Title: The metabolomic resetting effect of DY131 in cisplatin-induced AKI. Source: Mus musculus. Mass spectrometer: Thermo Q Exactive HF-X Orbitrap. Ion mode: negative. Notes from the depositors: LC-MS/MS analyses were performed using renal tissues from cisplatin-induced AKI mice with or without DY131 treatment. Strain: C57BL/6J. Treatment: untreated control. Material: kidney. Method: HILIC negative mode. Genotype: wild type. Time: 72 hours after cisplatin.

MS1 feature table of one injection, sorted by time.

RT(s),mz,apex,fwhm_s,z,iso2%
368,525.663,1.3e5,4,2,-
368,179.055,9.2e4,6,-,-
368,309.170,6.8e4,9,-,-
368,191.019,5.8e4,9,-,-
368,122.975,4.3e4,9,-,-
368,165.018,4.0e4,10,-,-
368,197.042,3.9e4,25,-,-
368,96.008,3.4e4,29,-,-
368,125.034,3.3e4,8,-,-
368,254.015,2.6e4,4,-,-
368,311.169,2.1e4,20,-,-
368,513.664,1.6e5,4,-,-
370,252.046,2.3e5,4,-,-
370,241.091,2.2e5,3,-,-
370,172.957,2.2e5,6,-,-
370,166.050,6.6e4,37,-,-
371,334.049,1.9e5,4,-,-
371,110.024,8.0e4,198,-,-
373,246.981,2.4e5,5,-,-
373,157.122,7.2e4,47,-,-
374,171.102,1.0e5,31,-,-
374,113.023,8.0e4,8,-,-
374,126.030,7.0e4,79,-,-
375,200.053,2.3e5,6,-,-
375,114.935,2.0e5,24,-,-
376,74.024,1.7e5,5,-,-
376,123.901,1.3e5,69,-,-
376,259.129,1.1e5,4,-,-
377,203.028,1.5e5,12,-,-
378,243.098,3.5e4,5,-,-
378,127.896,2.1e4,19,-,-
379,280.028,2.0e4,7,-,-
380,286.060,1.1e5,5,-,-
380,173.092,7.8e4,7,-,-
380,202.083,4.6e4,6,-,-
381,227.067,1.6e5,4,-,-
381,159.029,6.9e4,5,-,-
381,137.023,3.4e4,8,-,-
381,158.909,2.7e4,16,-,-
381,158.081,2.4e4,5,-,-
381,218.006,2.2e4,8,-,-
382,216.098,3.9e4,8,-,-
382,280.236,2.4e4,27,-,-
383,71.013,5.6e4,6,-,-
383,320.038,2.4e4,9,-,-
383,153.029,1.9e4,10,-,-
384,265.083,9.1e4,4,-,-
384,193.035,6.0e4,12,-,-
384,196.994,4.3e4,10,-,-
384,145.050,4.2e4,13,-,-
384,315.081,4.0e4,13,-,-
384,191.019,3.8e4,10,-,-
384,166.983,3.4e4,13,-,-
384,225.168,2.9e4,9,-,-
384,207.063,2.8e4,8,-,-
384,172.001,2.8e4,7,-,-
384,154.036,2.7e4,23,-,-
384,293.176,2.4e4,15,-,-
384,194.905,2.1e4,20,-,-
384,139.025,1.9e4,9,-,-
384,232.924,1.9e4,5,-,-
384,214.119,1.4e4,7,-,-
384,194.081,1.2e4,21,-,-
385,172.957,1.4e5,9,-,-
385,239.077,7.2e4,5,-,-
385,133.013,5.2e4,10,-,-
385,232.013,4.8e4,4,-,-
385,190.036,2.8e4,7,-,-
385,230.066,2.4e4,7,-,-
385,132.867,2.3e4,18,-,-
385,209.045,2.3e4,12,-,-
385,212.092,2.3e4,14,-,-
385,198.051,2.1e4,4,-,-
385,246.059,2.1e4,19,-,-
385,254.015,1.7e4,14,-,-
385,169.061,1.4e4,8,-,-
385,182.031,1.4e4,5,-,-
385,306.171,1.1e4,11,-,-
386,213.051,4.8e4,5,-,-
386,247.989,1.7e4,7,-,-
387,341.108,9.9e4,4,-,-
387,158.045,4.4e4,17,-,-
387,404.104,4.0e4,4,-,-
387,197.042,3.7e4,15,-,-
387,82.953,3.3e4,24,-,-
387,237.061,2.2e4,4,-,-
387,301.104,1.8e4,8,-,-
387,313.104,1.7e4,6,-,-
387,244.093,1.6e4,4,-,-
387,199.169,1.6e4,12,-,-
388,159.065,4.8e4,9,-,-
388,235.953,4.6e4,13,-,-
388,122.975,3.4e4,24,-,-
388,202.035,1.7e4,6,-,-
388,587.691,1.3e4,6,-,-
388,180.063,1.3e4,9,-,-
389,224.022,1.3e5,4,-,-
389,225.064,8.6e4,4,-,-
389,299.101,6.6e4,4,-,-
389,360.035,4.4e4,5,-,-
389,278.000,2.1e4,11,-,-
390,115.039,1.1e5,62,-,-
390,297.004,2.3e4,11,-,-
391,132.029,1.8e4,9,-,-
392,164.038,6.8e4,8,-,-
392,143.070,4.8e4,12,-,-
392,91.029,3.0e4,29,-,-
392,169.992,2.1e4,6,-,-
392,160.039,2.0e4,9,-,-
392,244.130,1.8e4,6,-,-
393,102.055,1.7e5,4,-,-
393,208.045,1.3e4,12,-,-
394,308.098,5.8e4,6,-,-
394,92.024,2.5e4,29,-,-
394,105.959,1.4e4,8,-,-
395,189.087,1.4e5,5,-,-
395,309.170,4.9e4,30,-,-
395,100.003,2.6e4,27,-,-
395,169.061,1.7e4,10,-,-
395,202.025,1.6e4,4,-,-
396,227.064,1.0e5,7,-,-
396,167.043,7.9e4,5,-,-
396,109.039,5.3e4,29,-,-
396,302.135,4.7e4,7,-,-
396,172.018,4.4e4,5,-,-
396,212.032,3.0e4,9,-,-
396,160.024,2.3e4,8,-,-
396,227.201,1.6e4,18,-,-
396,125.034,4.5e4,7,-,-
396,137.034,3.1e4,15,-,-
396,295.227,2.0e4,28,-,-
396,139.050,1.8e4,6,-,-
396,319.027,1.5e4,5,-,-
396,284.125,1.2e4,6,-,-
397,179.037,7.1e4,19,-,-
397,86.024,3.3e4,20,-,-
397,191.019,1.9e4,8,-,-
398,85.028,1.3e5,5,-,-
398,210.007,7.0e4,3,-,-
398,323.037,1.6e4,14,-,-
398,236.104,1.2e4,7,-,-
399,203.103,7.1e4,6,-,-
399,245.113,5.1e4,6,-,-
399,355.067,5.0e4,5,-,-
399,299.097,4.6e4,5,-,-
399,71.013,3.9e4,4,-,-
399,186.037,1.9e4,6,-,-
399,300.120,1.2e4,14,-,-
400,216.023,4.0e4,4,-,-
400,79.956,2.1e4,28,-,-
400,278.000,2.0e4,5,-,-
401,339.096,1.3e5,7,1,-
401,113.034,9.9e4,5,-,-
401,132.048,3.5e4,6,-,-
401,237.091,1.2e4,7,-,-
402,207.014,9.3e4,7,-,-
402,311.169,2.6e4,29,-,-
402,254.015,2.0e4,6,-,-
403,174.991,4.8e4,33,-,-
403,206.154,3.5e4,31,-,-
403,261.036,1.8e4,6,-,-
404,182.021,2.1e5,8,-,-
404,369.098,9.9e4,4,-,-
404,188.103,8.8e4,4,-,-
404,158.081,3.9e4,10,-,-
405,114.935,1.5e5,19,-,-
405,116.070,1.5e5,36,-,-
405,383.114,1.3e5,5,-,-
405,125.899,5.9e4,35,-,-
406,168.980,9.0e4,6,-,-
406,361.137,7.9e4,5,-,-
406,129.055,7.7e4,8,-,-
406,85.003,6.6e4,6,-,-
406,96.008,3.6e4,34,-,-
407,256.095,2.1e5,4,-,-
407,96.968,1.2e5,25,-,-
407,319.090,1.0e5,5,-,-
407,292.071,7.9e4,4,-,-
407,398.120,6.7e4,5,-,-
407,284.267,3.3e4,12,-,-
408,324.084,2.3e5,9,-,-
408,73.028,2.1e5,6,-,-
408,450.138,8.8e4,5,-,-
408,253.009,8.4e4,5,-,-
408,102.026,6.3e4,5,-,-
408,148.039,4.6e4,35,-,-
409,144.065,8.7e4,8,-,-
410,85.028,1.9e5,11,-,-
410,200.032,1.8e5,10,-,-
410,202.035,1.5e5,7,-,-
410,230.066,1.3e5,7,-,-
410,312.167,8.7e4,4,-,-
410,221.066,7.8e4,15,-,-
411,159.029,2.1e5,4,-,-
411,177.039,1.4e5,5,-,-
411,143.034,1.4e5,6,-,-
411,225.061,1.3e5,4,-,-
411,327.181,6.7e4,13,-,-
411,178.050,6.6e4,93,-,-
411,366.108,6.2e4,4,-,-
411,166.983,5.0e4,17,-,-
412,166.050,7.0e4,23,-,-
412,79.956,2.5e4,7,-,-
414,103.039,2.4e5,194,-,-
414,267.011,2.0e5,5,-,-
414,140.011,2.0e5,4,-,-
414,296.051,1.5e5,4,-,-
414,275.032,1.2e5,4,-,-
414,171.102,1.0e5,26,-,-
414,335.079,1.0e5,3,-,-
414,256.236,5.8e4,4,-,-
415,153.990,5.9e4,6,-,-
415,158.909,3.5e4,4,-,-
416,138.019,1.1e5,218,-,-
416,288.120,9.1e4,4,-,-
416,199.001,6.5e4,7,-,-
416,176.034,4.2e4,59,-,-
417,116.034,1.8e5,6,-,-
417,324.094,1.8e5,4,-,-
418,227.114,7.3e4,5,-,-
418,231.062,6.6e4,6,-,-
418,187.097,4.0e4,17,-,-
419,337.063,2.0e5,5,-,-
419,331.055,9.2e4,5,-,-
419,353.037,7.5e4,5,-,-
419,228.048,5.9e4,5,-,-
419,359.045,5.2e4,6,-,-
419,245.971,3.8e4,5,-,-
419,96.008,3.5e4,7,-,-
419,142.050,6.7e4,62,-,-
419,244.013,6.0e4,5,-,-
419,375.018,4.3e4,6,-,-
419,305.136,3.8e4,5,-,-
419,91.029,3.3e4,26,-,-
420,145.561,6.9e4,6,-,-
420,488.162,5.4e4,3,-,-
420,122.975,4.3e4,74,-,-
420,297.152,2.5e4,8,-,-
421,290.029,3.3e4,4,-,-
422,483.043,1.3e5,4,-,-
422,256.236,5.1e4,94,-,-
423,341.146,4.4e4,7,-,-
423,144.065,3.5e4,5,-,-
423,159.029,2.9e4,18,-,-
424,125.034,3.3e4,19,-,-
425,570.076,1.0e5,5,-,-
425,85.003,7.3e4,35,-,-
425,229.011,5.2e4,4,-,-
425,301.065,4.2e4,4,-,-
425,204.050,2.6e4,6,-,-
425,71.013,2.0e4,8,-,-
426,287.049,2.3e5,5,-,-
426,236.987,2.2e5,11,-,-
426,114.018,1.1e5,21,-,-
426,314.965,8.6e4,6,-,-
426,300.120,5.1e4,5,-,-
426,374.050,1.9e4,4,-,-
427,235.991,5.3e4,7,-,-
427,279.035,3.5e4,9,-,-
427,313.968,2.9e4,4,-,-
427,164.034,2.2e4,7,-,-
428,163.024,8.6e4,9,-,-
428,174.991,4.7e4,19,-,-
428,619.068,4.6e4,6,-,-
428,257.114,4.6e4,4,-,-
428,185.081,3.8e4,18,-,-
428,321.130,3.1e4,4,-,-
428,327.001,3.1e4,7,-,-
429,226.048,2.2e5,5,-,-
429,300.085,2.1e5,4,-,-
429,129.055,6.7e4,31,-,-
429,359.193,6.3e4,4,-,-
430,196.985,1.9e5,6,-,-
430,203.030,1.6e5,4,-,-
430,214.996,7.1e4,5,-,-
430,455.097,4.4e4,6,-,-
430,359.050,3.8e4,6,-,-
430,336.024,3.3e4,5,-,-
430,118.040,3.0e4,28,-,-
431,231.098,4.3e4,6,-,-
431,616.070,3.9e4,4,-,-
431,275.967,3.0e4,5,-,-
431,233.154,2.4e4,14,-,-
431,346.056,2.0e4,8,-,-
432,351.056,2.1e5,3,-,-
432,116.070,1.2e5,12,-,-
432,112.998,8.2e4,18,-,-
432,274.067,8.2e4,4,-,-
432,211.996,3.0e4,8,-,-
432,173.081,2.7e4,8,-,-
432,299.136,7.9e4,7,-,-
432,490.014,6.5e4,4,-,-
433,189.051,8.9e4,5,-,-
433,264.108,2.6e4,5,-,-
433,269.212,2.0e4,20,-,-
434,145.013,2.4e4,9,-,-
434,268.086,2.4e4,4,-,-
434,381.010,1.8e4,4,-,-
435,418.041,1.1e5,9,2,-
435,350.016,4.1e4,6,-,-
436,543.065,1.4e5,5,-,-
436,243.027,6.5e4,5,-,-
436,563.032,2.4e4,5,-,-
437,542.081,2.4e5,5,-,-
437,233.077,5.8e4,4,-,-
437,296.037,4.9e4,5,-,-
437,156.000,3.8e4,41,-,-
437,150.055,2.7e4,27,-,-
437,316.994,1.8e4,10,-,-
438,112.936,2.2e5,5,-,-
438,257.007,1.6e5,7,-,-
438,154.061,1.3e5,22,-,-
438,172.957,6.6e4,24,-,-
438,256.022,5.4e4,5,-,-
438,194.905,4.9e4,14,-,-
438,247.093,4.6e4,5,-,-
438,329.011,4.6e4,4,-,-
438,293.176,2.7e4,21,-,-
438,280.236,2.2e4,8,-,-
438,837.091,1.6e4,6,-,-
438,164.034,1.5e4,19,-,-
439,260.052,7.5e4,4,-,-
439,231.941,3.9e4,5,-,-
439,207.050,1.4e4,8,-,-
440,225.099,1.0e5,4,-,-
440,304.115,7.4e4,6,-,-
440,158.009,5.7e4,6,-,-
440,258.038,3.9e4,4,-,-
440,274.104,3.3e4,6,-,-
440,286.104,2.5e4,9,-,-
441,307.115,2.3e5,5,1,-
441,321.130,6.2e4,7,-,-
441,244.959,3.8e4,4,-,-
442,222.977,1.7e5,5,-,-
442,168.006,1.1e5,9,-,-
442,210.910,8.2e4,8,-,-
442,264.933,5.2e4,6,-,-
442,257.125,3.8e4,8,-,-
442,319.958,3.2e4,5,-,-
442,388.095,2.9e4,6,-,-
442,295.045,2.6e4,5,-,-
442,484.028,1.7e4,6,-,-
443,282.944,2.1e5,6,-,-
443,279.566,9.3e4,4,-,-
443,242.936,7.8e4,8,-,-
443,266.940,6.1e4,8,-,-
443,82.953,5.3e4,27,-,-
443,342.911,5.3e4,5,-,-
443,315.060,3.4e4,4,-,-
443,296.978,2.5e4,6,-,-
443,181.985,1.9e4,8,-,-
443,578.042,1.5e4,6,-,-
444,260.956,1.8e5,4,-,-
444,260.088,7.6e4,6,-,-
444,278.967,6.0e4,4,-,-
444,135.029,5.8e4,22,-,-
444,174.991,4.6e4,8,-,-
444,259.057,3.2e4,4,-,-
444,325.184,3.1e4,16,-,-
444,297.243,2.5e4,27,-,-
444,287.953,1.7e4,9,-,-
444,294.029,1.4e4,8,-,-
444,189.961,1.4e4,6,-,-
445,180.063,1.0e5,8,-,-
445,580.046,8.4e4,4,-,-
445,327.181,3.1e4,55,-,-
445,295.227,1.6e4,24,-,-
446,403.556,1.4e5,3,-,-
446,404.057,2.9e4,5,-,-
447,516.052,2.2e5,8,-,-
447,498.043,1.7e5,8,1,-
447,353.015,3.3e4,6,-,-
447,314.857,2.1e4,4,-,-
448,497.023,7.6e4,5,-,-
448,546.063,7.1e4,9,-,-
448,312.855,4.0e4,10,-,-
448,105.018,3.9e4,187,-,-
448,335.005,3.4e4,7,-,-
448,309.856,3.0e4,9,-,-
448,297.153,2.5e4,17,-,-
448,196.001,2.5e4,14,-,-
448,283.104,2.3e4,4,-,-
448,140.034,2.0e4,14,-,-
449,226.995,1.1e5,6,-,-
449,528.052,9.4e4,10,-,-
449,188.019,7.9e4,4,-,-
449,191.019,6.3e4,27,-,-
449,290.098,4.5e4,6,-,-
449,95.951,4.4e4,27,-,-
449,231.017,3.2e4,5,-,-
449,557.078,2.3e5,4,-,-
449,205.037,9.4e4,51,-,-
449,483.043,8.5e4,5,-,-
449,428.059,7.4e4,4,-,-
449,157.122,6.9e4,48,-,-
449,424.033,5.2e4,4,-,-
449,465.033,5.0e4,4,-,-
449,458.048,4.5e4,4,-,-
449,159.065,2.7e4,9,-,-
449,192.066,2.1e4,13,-,-
